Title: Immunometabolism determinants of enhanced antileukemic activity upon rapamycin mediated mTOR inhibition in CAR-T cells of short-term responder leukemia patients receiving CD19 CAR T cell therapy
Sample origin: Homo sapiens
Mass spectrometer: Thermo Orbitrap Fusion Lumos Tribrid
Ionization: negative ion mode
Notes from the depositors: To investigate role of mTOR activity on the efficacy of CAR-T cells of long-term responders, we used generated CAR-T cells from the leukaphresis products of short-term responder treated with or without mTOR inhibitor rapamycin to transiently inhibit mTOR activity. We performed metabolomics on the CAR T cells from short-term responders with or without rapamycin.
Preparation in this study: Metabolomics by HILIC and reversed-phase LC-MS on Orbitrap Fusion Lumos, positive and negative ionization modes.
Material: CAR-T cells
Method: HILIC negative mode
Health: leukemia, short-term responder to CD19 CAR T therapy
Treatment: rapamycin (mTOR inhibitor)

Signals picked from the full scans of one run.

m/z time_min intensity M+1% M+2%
112.9899 6.42 1.0e5 - -
741.5282 6.46 1.0e5 - -
241.9964 6.48 1.4e5 - -
327.1637 6.48 4.3e4 - -
730.5402 6.49 1.0e5 47 -
217.0119 6.49 5.1e4 - -
93.0095 6.50 3.7e5 - -
102.0197 6.50 1.1e5 - -
132.9294 6.50 7.1e4 - -
169.0118 6.50 6.8e4 - -
112.9931 6.50 4.2e4 - -
251.0786 6.51 1.1e5 - -
163.9415 6.51 4.7e4 - -
209.1547 6.51 4.6e4 - -
288.0095 6.54 8.4e4 - -
208.9843 6.54 4.1e4 - -
126.9050 6.55 4.5e4 - -
114.9206 6.57 4.3e4 - -
222.1582 6.58 1.2e5 - -
243.1796 6.58 4.8e4 - -
714.5091 6.60 1.8e5 - -
116.9339 6.61 1.0e5 - -
132.9235 6.61 4.5e4 - -
113.0357 6.61 4.3e4 - -
247.8430 6.61 4.2e4 - -
139.0149 6.63 7.4e4 - -
215.0020 6.63 6.2e4 - -
341.1793 6.65 4.3e4 - -
715.5125 6.66 7.9e4 - -
158.9466 6.67 4.1e4 - -
110.0248 6.68 9.2e4 - -
238.9130 6.68 5.1e4 - -
103.0401 6.69 2.2e5 - -
718.5363 6.69 1.6e5 37 -
237.1088 6.69 1.2e5 - -
288.0239 6.69 4.3e4 - -
369.9974 6.70 5.3e4 - -
214.1448 6.70 4.3e4 - -
310.2024 6.71 8.3e4 - -
198.9544 6.71 5.4e4 - -
